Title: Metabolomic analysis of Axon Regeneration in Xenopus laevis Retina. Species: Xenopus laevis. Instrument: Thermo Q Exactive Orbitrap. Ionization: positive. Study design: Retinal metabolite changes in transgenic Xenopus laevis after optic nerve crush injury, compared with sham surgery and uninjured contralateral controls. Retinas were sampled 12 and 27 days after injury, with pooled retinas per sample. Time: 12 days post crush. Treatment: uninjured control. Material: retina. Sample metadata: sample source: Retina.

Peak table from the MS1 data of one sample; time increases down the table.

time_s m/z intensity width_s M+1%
92 674.503 2.5e5 4 -
92 459.328 2.5e5 6 -
92 581.365 2.4e5 7 -
92 531.386 2.3e5 4 -
92 449.348 2.2e5 4 -
92 536.364 2.2e5 4 -
92 660.487 2.2e5 5 -
92 615.326 2.2e5 7 -
92 678.477 2.2e5 5 -
92 546.399 2.1e5 4 -
92 394.289 2.1e5 7 -
92 540.446 2.0e5 6 -
92 718.529 2.0e5 4 -
92 543.248 2.0e5 7 -
92 685.391 1.9e5 6 -
92 326.253 1.9e5 7 -
92 830.500 1.9e5 5 -
92 473.344 1.9e5 6 -
92 71.082 1.9e5 7 -
92 652.410 1.9e5 6 -
92 525.287 1.8e5 6 -
92 634.451 1.8e5 4 -
92 75.100 1.8e5 6 -
92 625.391 1.8e5 6 -
92 722.503 1.8e5 8 -
92 91.054 1.7e5 5 -
92 704.514 1.7e5 7 -
92 504.336 1.7e5 8 -
92 298.346 1.6e5 7 -
92 796.540 1.6e5 8 53
92 732.545 1.6e5 6 -
92 240.967 1.6e5 5 -
92 510.435 1.5e5 13 -
92 469.444 1.5e5 18 -
92 368.288 1.5e5 12 -
92 746.561 1.5e5 4 -
92 386.238 1.5e5 12 -
92 391.193 1.5e5 7 -
92 479.094 1.4e5 7 -
92 496.420 1.4e5 7 -
92 401.287 1.4e5 6 -
93 79.990 1.4e6 5 -
93 95.061 4.5e5 4 -
93 87.092 3.9e5 4 -
93 587.274 3.1e5 6 -
93 641.365 2.7e5 7 -
93 148.993 1.7e5 8 -
93 408.367 1.7e5 14 -
93 719.352 1.6e5 12 -
93 314.216 1.6e5 7 -
93 540.424 1.6e5 7 -
95 125.107 1.5e6 6 -
95 239.148 1.4e6 4 -
95 123.055 1.4e6 7 -
95 460.268 1.3e6 4 22
95 220.090 1.2e6 4 -
95 240.180 1.1e6 4 -
95 228.268 1.0e6 7 16
95 118.086 9.3e5 6 -
95 337.146 9.2e5 7 19
95 273.167 9.1e5 6 -
95 139.123 9.0e5 4 -
95 328.232 8.9e5 7 17
95 141.138 8.7e5 7 -
95 208.118 8.4e5 4 -
95 277.104 8.1e5 7 -
95 326.377 7.7e5 7 20
95 421.316 7.5e5 7 23
95 144.982 7.4e5 7 -
95 268.211 7.4e5 7 -
95 314.305 7.3e5 7 18
95 299.121 7.2e5 7 -
95 321.130 7.1e5 7 -
95 132.102 6.9e5 7 -
95 118.123 6.7e5 7 -
95 313.321 6.7e5 7 -
95 179.063 6.6e5 6 -
95 251.185 6.5e5 4 -
95 301.075 6.4e5 7 -
95 432.237 6.2e5 7 28
95 296.294 5.5e5 6 -
95 270.279 5.3e5 7 -
95 173.107 5.3e5 4 -
95 312.289 4.9e5 7 -
95 155.144 4.8e5 7 -
95 468.440 4.6e5 7 -
95 299.305 4.6e5 7 23
95 394.352 4.4e5 6 -
95 277.077 4.3e5 4 -
95 366.291 4.3e5 7 24
95 203.175 4.3e5 6 -
95 160.133 4.2e5 6 -
95 458.144 4.2e5 7 32
95 204.059 4.0e5 14 -
95 219.095 3.8e5 7 -
95 283.174 3.7e5 6 -
95 233.078 3.7e5 7 -
95 374.341 3.7e5 7 -
95 146.980 3.6e5 12 -
95 148.097 3.4e5 5 -
